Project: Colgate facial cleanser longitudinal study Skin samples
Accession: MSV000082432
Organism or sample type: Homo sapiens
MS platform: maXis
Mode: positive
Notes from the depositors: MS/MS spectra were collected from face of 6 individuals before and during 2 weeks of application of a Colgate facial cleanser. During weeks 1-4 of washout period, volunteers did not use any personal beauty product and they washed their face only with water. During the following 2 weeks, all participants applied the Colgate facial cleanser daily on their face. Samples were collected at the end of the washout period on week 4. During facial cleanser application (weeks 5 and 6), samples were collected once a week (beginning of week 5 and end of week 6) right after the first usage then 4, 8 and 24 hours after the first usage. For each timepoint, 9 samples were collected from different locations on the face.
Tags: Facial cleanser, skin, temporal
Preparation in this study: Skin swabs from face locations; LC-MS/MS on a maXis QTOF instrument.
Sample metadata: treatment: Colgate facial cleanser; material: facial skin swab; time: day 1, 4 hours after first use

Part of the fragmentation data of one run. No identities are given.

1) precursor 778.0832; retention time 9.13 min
# m/z,int
693.9920,100
778.0835,34
736.0309,23
253.2117,18
227.1974,18
561.9688,17
695.0037,14
281.2521,12
267.2359,11
175.9903,10
175.1325,9
349.2436,9
225.1824,9
775.6042,9
694.1996,9
245.0046,8
171.1346,7
253.1008,7

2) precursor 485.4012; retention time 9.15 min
# m/z,int
271.1715,100
485.3998,71
190.1640,22
96.0896,20
122.1062,20
483.3941,20
207.9760,18
243.1371,18
317.1427,16
181.1564,15
274.1866,15
107.0872,15
99.0410,14
391.2357,14
278.0463,13
165.1341,13
358.1392,11
272.1732,10

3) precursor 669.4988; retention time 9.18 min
# m/z,int
669.4888,100
667.5263,28
429.0873,23
169.0861,19
311.2860,19
173.1532,19
177.1179,17
233.1780,16
478.4174,15
88.0446,14
304.2987,14
345.2142,13
179.1090,13
251.2122,13
261.1441,13
270.3062,12
329.0865,12
359.0271,12

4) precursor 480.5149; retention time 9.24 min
# m/z,int
226.2177,100
480.5181,69
244.2277,51
227.2215,21
203.1278,18
171.1360,10
212.2060,10
463.4116,10
87.0429,9
273.2586,9
357.2140,9
258.2389,8
240.2218,8
180.1827,8
228.1971,8
157.1187,7
272.2657,7
289.2929,7

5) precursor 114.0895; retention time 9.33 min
# m/z,int
114.0909,100
97.0643,11

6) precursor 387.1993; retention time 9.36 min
# m/z,int
387.1964,100
109.0719,31
385.3454,29
131.0874,26
385.2507,25
137.0935,23
385.2937,22
299.0656,15
136.1210,14
342.1951,14
209.0794,14
365.2699,14
268.2336,13
369.3076,13
331.2142,12
339.3388,12
351.2574,12
295.2015,11

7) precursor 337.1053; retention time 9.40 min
# m/z,int
109.0642,100
171.1389,96
137.1228,91
177.1605,89
99.0533,83
222.2297,80
198.1842,60
219.1824,59
335.2160,56
265.1593,43
163.1089,37
279.1590,37
303.2828,31

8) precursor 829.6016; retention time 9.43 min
# m/z,int
829.6033,100
826.6680,8
87.0434,8
256.2336,8
261.1667,6
255.2337,6
284.2694,5
825.6355,5
263.1199,5
203.1302,5
511.3823,5
377.2429,4
827.6096,4
243.1355,4
200.1241,4
175.1345,4
827.5176,3
453.4113,3

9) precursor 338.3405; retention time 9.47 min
# m/z,int
338.3455,100
268.2622,32
240.2276,22
97.0993,19
98.1027,18
183.1679,17
212.2003,17
128.1053,17
109.0978,16
177.1607,16
240.1126,15
336.2245,14
301.1753,13
151.0706,12
267.1530,11
254.2473,10
275.2687,10
281.2704,9

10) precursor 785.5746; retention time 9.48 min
# m/z,int
785.5758,100
783.6007,10
256.2386,6
783.5548,6
291.2171,5
782.6169,5
350.2710,5
255.2322,5
247.1281,4
781.6159,4
175.1309,4
321.2507,4
495.2638,4
117.0884,4
470.2861,4
159.1396,4
180.0765,4
139.1065,3

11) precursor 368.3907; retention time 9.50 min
# m/z,int
368.3925,100
111.1193,12
235.1307,11
355.0660,10
111.0783,9
349.2069,9
199.9614,8
323.2841,8
331.2454,8
255.1760,8
235.1861,8
338.3226,6
323.2484,5
257.2215,5
229.1898,4

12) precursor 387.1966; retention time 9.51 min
# m/z,int
341.1882,100
123.0817,55
139.0798,54
385.2494,46
231.1272,31
346.1483,29
191.0836,28
273.1843,28
328.0824,28
385.2213,26
264.2072,26
385.2858,21

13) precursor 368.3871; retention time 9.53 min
# m/z,int
368.3847,100
97.0681,21
178.0552,17
211.1387,17
109.0675,16
114.0894,16
355.0760,15
351.2115,14
292.2690,14
195.1765,13
139.0564,13
115.0707,12
135.1143,11
237.1140,10
161.1283,10
333.2736,9
177.1577,9
233.1530,8

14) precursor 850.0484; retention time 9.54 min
# m/z,int
807.9994,100
850.0485,41
808.9979,18
117.0908,15
281.2447,10
175.1362,10
355.0695,9
203.1276,8
115.0769,8
291.2136,8
372.0994,7
675.9857,7
87.0422,7
231.1943,7
233.1806,7
227.1972,6
655.9748,6
299.9271,6

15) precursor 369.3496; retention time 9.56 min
# m/z,int
369.3459,100
161.1328,51
147.1136,30
256.2092,16
117.0911,15
179.1062,15
233.2285,12
97.0586,12
151.1459,12
242.1998,12
287.2761,12
191.1855,12
275.0737,11
355.0709,11
139.0744,10
367.3192,10
203.1802,9
153.0908,8

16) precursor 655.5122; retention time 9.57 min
# m/z,int
655.5049,100
87.0452,16
653.5041,14
347.2998,12
215.1364,11
597.3926,11
267.2321,11
387.1814,10
166.1066,10
253.1939,10
343.2250,9
543.4236,9
634.5580,9
233.2242,9
407.2952,8
117.0946,8
281.2263,8
331.2512,8

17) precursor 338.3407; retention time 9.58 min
# m/z,int
338.3453,100
113.0597,33
321.3165,32
93.0707,26
166.1190,24
169.0767,24
142.1198,23
195.1359,23
217.1385,17
322.3148,17
211.1738,16
177.1670,16
182.1248,16
292.1501,16
193.1936,15
117.0853,15
279.2262,14
187.1486,14

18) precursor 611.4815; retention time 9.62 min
# m/z,int
611.4855,100
204.1523,11
281.2493,9
127.1105,9
276.2407,8
299.1527,7
163.1178,7
239.0953,7
591.5165,6
310.3208,6
198.1960,6
320.2926,6
295.2664,6
228.1552,6
299.2753,6
495.4447,5
256.2369,5
355.0731,5

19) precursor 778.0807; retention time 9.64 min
# m/z,int
693.9957,100
778.0834,35
736.0349,31
694.9835,19
227.2021,18
243.9484,16
95.0837,13
717.4996,12
323.3126,11
175.1219,11
117.0902,10
203.1259,10
133.0832,10
309.2817,10
387.3106,10
318.9240,10
663.4609,9
277.9648,9

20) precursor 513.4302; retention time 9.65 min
# m/z,int
271.1704,100
513.4350,76
161.1366,18
272.1697,16
139.0808,15
125.1011,14
175.1346,14
93.0710,12
189.1602,12
123.1189,11
97.0989,11
94.0701,11
253.1676,10
240.2287,10
287.2363,10
299.2209,10
113.0954,9
283.1729,9

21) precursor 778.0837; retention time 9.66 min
# m/z,int
693.9874,100
778.0814,51
317.9380,22
736.0423,22
695.0040,19
255.2279,18
561.9810,17
449.9674,13
541.9717,12
215.1645,12
241.2108,11
227.1988,11
133.0880,10
264.9321,10
309.2724,10
269.2430,9
439.3046,9
297.2689,8

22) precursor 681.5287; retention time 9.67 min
# m/z,int
681.5281,100
679.5153,20
282.2485,19
365.1394,15
663.6967,11
253.2107,10
597.9562,10
282.2716,9
383.3692,9
293.1703,9
174.1528,9
513.3109,8
312.3159,8
512.3975,7
513.2462,7
175.1456,7
216.1466,7
662.6720,7

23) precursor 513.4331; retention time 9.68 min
# m/z,int
513.4302,100
271.1697,92
121.0996,32
207.1726,30
272.1757,29
299.2060,29
281.1487,26
139.1082,24
291.2061,23
240.2266,21
287.2369,20
489.8018,18
91.0521,18
510.3615,18
254.1369,17
241.2163,17
245.1472,17
309.8153,17

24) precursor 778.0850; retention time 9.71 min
# m/z,int
693.9867,100
778.0924,37
736.0314,30
227.1927,15
255.2293,15
203.1356,14
139.0903,14
695.0071,14
521.9478,13
139.0710,13
269.2454,11
467.9710,11
208.9229,11
346.9764,11
283.2690,10
309.2759,10
231.1693,10
410.7149,9

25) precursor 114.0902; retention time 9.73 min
# m/z,int
114.0923,100
113.0938,15
114.0585,13

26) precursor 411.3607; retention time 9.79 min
# m/z,int
411.3557,100
193.1199,20
294.1792,20
157.1047,17
241.1084,17
409.1802,16
254.0594,15
375.2574,14
165.0489,13
389.1717,13
382.3748,12
332.1985,11
393.3870,11
93.0874,6
239.8307,5

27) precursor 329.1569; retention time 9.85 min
# m/z,int
329.1531,100
254.2483,32
200.0489,26
258.0577,21
327.2513,21
311.2008,20
295.2210,19
123.0384,19
154.8714,18
113.0613,15
169.0786,13
153.1153,12
105.0685,10
291.1996,8
244.1298,7
245.8919,6

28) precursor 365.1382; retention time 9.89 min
# m/z,int
365.1331,100
244.1075,5
325.1653,4
293.0997,4
363.2863,4
111.0002,4
208.0958,4
162.1261,4
98.9792,3
223.0874,3
289.1705,3
363.1909,3

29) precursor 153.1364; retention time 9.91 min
# m/z,int
153.1370,100
152.0825,38
153.1000,19
153.0573,9
152.1133,3

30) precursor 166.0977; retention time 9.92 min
# m/z,int
166.0988,100
124.0832,25
125.1096,11
125.0807,10
148.0796,5
83.0579,5

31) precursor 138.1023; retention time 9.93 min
# m/z,int
138.1010,100
137.1057,34
137.0857,11
138.0670,8
138.1293,2

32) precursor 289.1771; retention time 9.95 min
# m/z,int
166.0986,100
165.1120,46
124.0847,45
150.1139,26
205.8813,22
231.1250,16
248.1459,12

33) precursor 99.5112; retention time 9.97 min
# m/z,int
97.0089,100
84.0020,38
88.0049,32
92.9498,30
87.0013,24
97.9484,24
88.9992,10

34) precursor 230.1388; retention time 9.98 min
# m/z,int
230.1402,100
163.9695,10
115.0784,9
149.0812,8
84.9629,7
171.0898,7
123.9763,7
167.9447,5
172.9115,5
187.9825,5
129.9767,4
131.9272,4
117.9781,4
156.8861,3

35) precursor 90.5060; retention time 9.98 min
# m/z,int
87.0047,100
88.0016,67
88.9995,51
81.9361,25
77.9961,20

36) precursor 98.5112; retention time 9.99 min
# m/z,int
87.0030,100
96.0101,17
90.9465,15
86.0046,13
88.0018,13
81.9367,9
97.0046,6
77.9957,3

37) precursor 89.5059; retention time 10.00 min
# m/z,int
87.0028,100
77.9973,8
86.0043,2
